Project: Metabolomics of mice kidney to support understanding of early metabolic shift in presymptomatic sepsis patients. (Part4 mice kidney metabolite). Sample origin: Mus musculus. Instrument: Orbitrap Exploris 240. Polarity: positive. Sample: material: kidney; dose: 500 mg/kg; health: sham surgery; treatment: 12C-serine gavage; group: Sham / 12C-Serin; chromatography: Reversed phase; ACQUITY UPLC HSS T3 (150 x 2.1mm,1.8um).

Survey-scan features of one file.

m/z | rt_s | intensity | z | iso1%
512.416 | 650 | 6.3e5 | - | -
617.385 | 651 | 7.6e5 | 2 | 81
716.516 | 651 | 1.6e5 | - | -
507.369 | 651 | 1.6e5 | - | -
468.390 | 652 | 4.7e5 | 1 | 33
595.372 | 653 | 8.2e5 | 2 | 75
424.364 | 654 | 3.2e5 | - | -
672.490 | 654 | 2.0e5 | - | -
463.342 | 654 | 1.8e5 | 2 | 52
336.326 | 654 | 3.1e5 | - | -
573.359 | 655 | 8.2e5 | 2 | 74
540.447 | 655 | 3.4e5 | 1 | 35
441.330 | 655 | 1.8e5 | 2 | 65
628.463 | 656 | 2.2e5 | 1 | 45
620.404 | 656 | 1.9e5 | - | -
551.346 | 657 | 9.1e5 | 2 | 58
399.359 | 658 | 4.7e5 | 1 | 25
776.573 | 658 | 1.8e5 | 1 | 46
87.082 | 659 | 5.4e5 | - | -
529.332 | 660 | 8.5e5 | 2 | 62
87.077 | 660 | 2.7e5 | - | -
732.547 | 661 | 3.8e5 | 1 | 48
584.473 | 661 | 1.9e5 | - | -
507.319 | 661 | 5.5e5 | 2 | 69
540.411 | 662 | 2.6e5 | 1 | 32
253.214 | 663 | 7.8e5 | 1 | 17
688.521 | 663 | 5.1e5 | 1 | 42
255.232 | 663 | 4.0e5 | - | -
485.306 | 663 | 3.3e5 | 1 | 25
368.425 | 663 | 3.3e5 | - | -
237.221 | 663 | 1.6e5 | - | -
644.495 | 664 | 7.7e5 | 1 | 39
496.385 | 664 | 2.3e5 | - | -
952.579 | 665 | 1.9e5 | 1 | 56
522.356 | 665 | 1.5e6 | 1 | 31
600.468 | 666 | 9.2e5 | 1 | 34
908.551 | 666 | 2.8e5 | 1 | 59
496.340 | 666 | 1.8e5 | - | -
463.293 | 666 | 1.6e5 | - | -
556.442 | 667 | 1.2e6 | 1 | 32
413.266 | 667 | 1.0e6 | 1 | 29
71.086 | 667 | 2.4e5 | - | -
312.363 | 667 | 2.1e5 | - | -
358.368 | 668 | 1.9e5 | - | -
864.526 | 669 | 3.3e5 | 1 | 65
512.416 | 669 | 1.3e6 | 1 | 31
429.240 | 669 | 1.8e5 | - | -
468.390 | 671 | 1.5e6 | 1 | 26
820.500 | 671 | 4.3e5 | 1 | 50
654.332 | 672 | 1.8e6 | 1 | 37
292.285 | 672 | 3.1e5 | - | -
297.240 | 672 | 2.4e5 | - | -
424.364 | 673 | 1.5e6 | 1 | 29
659.288 | 673 | 3.3e5 | - | -
637.306 | 673 | 3.0e5 | 1 | 38
584.437 | 673 | 2.8e5 | 1 | 38
87.084 | 673 | 2.4e5 | - | -
380.337 | 673 | 9.6e5 | 1 | 28
363.311 | 673 | 6.8e5 | 1 | 25
776.474 | 673 | 4.5e5 | 1 | 45
694.497 | 673 | 1.6e5 | - | -
319.284 | 674 | 9.0e5 | 1 | 22
336.311 | 674 | 7.3e5 | 1 | 21
87.082 | 677 | 5.0e5 | - | -
732.448 | 677 | 3.2e5 | 1 | 57
269.248 | 678 | 3.5e5 | - | -
688.421 | 678 | 2.8e5 | 1 | 53
280.263 | 679 | 2.1e5 | - | -
644.395 | 681 | 2.1e5 | 1 | 63
349.238 | 681 | 1.8e5 | - | -
746.563 | 684 | 2.7e5 | 1 | 43
289.274 | 685 | 1.8e5 | - | -
702.537 | 686 | 4.2e5 | 1 | 38
658.510 | 689 | 6.0e5 | 1 | 36
614.484 | 691 | 7.9e5 | 1 | 40
660.309 | 692 | 8.5e5 | - | -
570.458 | 694 | 1.0e6 | 1 | 33
553.408 | 694 | 5.9e5 | 1 | 29
526.432 | 695 | 9.7e5 | 1 | 30
548.452 | 695 | 2.0e5 | - | -
704.578 | 697 | 1.6e5 | - | -
482.405 | 698 | 8.4e5 | 1 | 30
438.379 | 699 | 5.8e5 | 1 | 32
661.312 | 700 | 2.7e5 | - | -
371.363 | 700 | 2.3e5 | - | -
272.258 | 700 | 2.0e5 | - | -
255.232 | 700 | 4.5e5 | 1 | 15
703.575 | 700 | 3.6e5 | - | -
87.082 | 701 | 5.8e5 | - | -
394.353 | 701 | 2.8e5 | - | -
339.251 | 701 | 2.2e5 | - | -
315.253 | 702 | 4.5e5 | - | -
699.268 | 702 | 3.0e5 | - | -
393.298 | 704 | 2.5e5 | 1 | 31
746.563 | 704 | 2.4e5 | 1 | 45
371.316 | 705 | 1.1e6 | 1 | 25
554.176 | 706 | 6.1e5 | 1 | 52
678.338 | 706 | 4.9e5 | - | -
371.101 | 706 | 3.7e5 | 1 | 28
427.378 | 707 | 2.2e5 | - | -
698.264 | 708 | 1.0e6 | - | -
340.358 | 708 | 1.8e5 | - | -
614.484 | 710 | 6.9e5 | 1 | 30
677.335 | 711 | 1.4e6 | - | -
430.389 | 711 | 6.9e5 | 1 | 34
571.461 | 711 | 2.5e5 | - | -
369.384 | 711 | 1.9e5 | - | -
570.458 | 713 | 7.7e5 | - | -
526.432 | 715 | 8.2e5 | 1 | 36
483.409 | 717 | 2.2e5 | - | -
377.229 | 717 | 2.1e5 | - | -
642.479 | 719 | 2.2e5 | - | -
300.290 | 720 | 3.5e5 | 1 | 23
388.394 | 721 | 2.5e5 | 1 | 30
598.453 | 721 | 2.9e5 | 1 | 36
691.351 | 723 | 1.6e5 | - | -
554.429 | 725 | 2.9e5 | 1 | 40
388.342 | 728 | 1.6e5 | - | -
510.400 | 730 | 2.8e5 | 1 | 33
278.245 | 732 | 9.0e5 | 1 | 20
658.511 | 732 | 1.7e5 | 1 | 41
614.484 | 734 | 2.6e5 | - | -
466.374 | 735 | 2.2e5 | - | -
297.279 | 736 | 1.8e5 | - | -
570.458 | 737 | 2.9e5 | 1 | 38
526.432 | 740 | 2.6e5 | 1 | 30
482.405 | 742 | 2.8e5 | 1 | 30
479.371 | 743 | 3.6e5 | - | -
598.453 | 743 | 2.5e5 | 1 | 27
438.379 | 745 | 2.6e5 | - | -
385.379 | 745 | 2.0e5 | - | -
331.284 | 746 | 1.1e6 | 1 | 19
313.274 | 746 | 1.0e6 | 1 | 19
369.240 | 746 | 2.9e5 | - | -
289.274 | 746 | 3.3e5 | - | -
439.379 | 747 | 2.3e5 | - | -
554.428 | 747 | 2.2e5 | 1 | 38
427.303 | 748 | 2.9e5 | 1 | 30
394.353 | 748 | 2.2e5 | - | -
350.327 | 748 | 1.8e5 | - | -
333.300 | 748 | 2.3e5 | - | -
348.275 | 750 | 3.0e5 | - | -
672.526 | 760 | 1.8e5 | 1 | 51
87.084 | 761 | 2.6e5 | - | -
628.500 | 764 | 2.4e5 | 1 | 39
584.473 | 767 | 3.5e5 | 1 | 34
540.447 | 769 | 4.4e5 | 1 | 28
496.421 | 773 | 4.4e5 | 1 | 32
452.395 | 775 | 3.2e5 | - | -
304.261 | 776 | 3.1e5 | - | -
282.279 | 777 | 1.2e6 | 1 | 22
628.499 | 780 | 1.7e5 | - | -
257.247 | 781 | 2.3e5 | - | -
239.237 | 781 | 1.1e6 | 1 | 19
374.307 | 781 | 9.4e5 | 1 | 21
388.323 | 781 | 3.8e5 | - | -
686.578 | 781 | 2.8e5 | 1 | 50
373.311 | 781 | 1.8e5 | - | -
75.950 | 781 | 1.6e5 | - | -
362.327 | 782 | 1.0e6 | 1 | 25
691.530 | 782 | 3.6e5 | 1 | 45
379.263 | 782 | 3.6e5 | - | -
357.280 | 782 | 3.1e5 | - | -
431.209 | 782 | 1.8e5 | - | -
393.278 | 783 | 1.8e5 | - | -
203.081 | 783 | 1.6e5 | - | -
270.279 | 784 | 1.6e5 | - | -
452.395 | 793 | 2.0e5 | 1 | 33
584.474 | 797 | 2.4e5 | 1 | 28
540.447 | 798 | 2.6e5 | 1 | 33
87.082 | 800 | 5.3e5 | 1 | 11
87.077 | 803 | 2.5e5 | - | -
496.421 | 804 | 2.7e5 | 1 | 31
452.395 | 808 | 2.3e5 | - | -
87.083 | 824 | 6.3e5 | 1 | 11
366.373 | 827 | 2.4e5 | - | -
628.499 | 827 | 1.7e5 | 1 | 35
584.473 | 831 | 2.3e5 | 1 | 35
540.447 | 835 | 2.7e5 | - | -
496.421 | 839 | 2.8e5 | - | -
452.395 | 842 | 2.6e5 | 1 | 33
303.289 | 844 | 2.8e5 | - | -
408.368 | 845 | 1.8e5 | - | -
297.279 | 850 | 1.7e5 | - | -
471.796 | 854 | 1.3e6 | - | -
507.794 | 854 | 3.7e5 | - | -
521.773 | 854 | 3.1e5 | - | -
294.920 | 855 | 1.7e6 | - | -
149.961 | 855 | 8.0e5 | - | -
502.839 | 858 | 1.8e6 | - | -
507.794 | 858 | 1.6e6 | - | -
481.819 | 858 | 1.5e6 | - | -
521.773 | 858 | 1.4e6 | - | -
308.899 | 858 | 1.2e6 | - | -
149.961 | 858 | 1.1e6 | - | -
331.284 | 858 | 9.5e5 | - | -
181.987 | 858 | 9.5e5 | - | -
148.977 | 858 | 8.0e5 | - | -
131.950 | 858 | 5.0e5 | - | -
131.961 | 858 | 4.5e5 | - | -
119.959 | 858 | 4.2e5 | - | -
118.979 | 858 | 4.0e5 | - | -
134.959 | 858 | 3.3e5 | - | -
332.251 | 858 | 3.2e5 | - | -
548.452 | 858 | 3.1e5 | 1 | 39
632.277 | 858 | 2.8e5 | 1 | 32
682.487 | 858 | 2.5e5 | - | -
526.432 | 858 | 2.3e5 | - | -
348.311 | 858 | 1.9e5 | - | -
513.322 | 858 | 1.6e5 | - | -
655.262 | 859 | 1.7e5 | - | -
670.233 | 860 | 2.9e5 | - | -
294.920 | 862 | 7.5e5 | - | -
470.812 | 863 | 1.7e6 | - | -
471.796 | 863 | 1.6e6 | - | -
507.794 | 863 | 4.2e5 | - | -
654.259 | 865 | 6.1e5 | - | -
649.304 | 866 | 3.6e5 | - | -
356.279 | 869 | 1.8e5 | - | -
87.084 | 881 | 2.4e5 | - | -
367.281 | 888 | 2.1e5 | - | -
412.379 | 891 | 2.7e5 | 1 | 34
362.298 | 895 | 3.5e5 | 2 | 50
628.195 | 896 | 3.1e5 | - | -
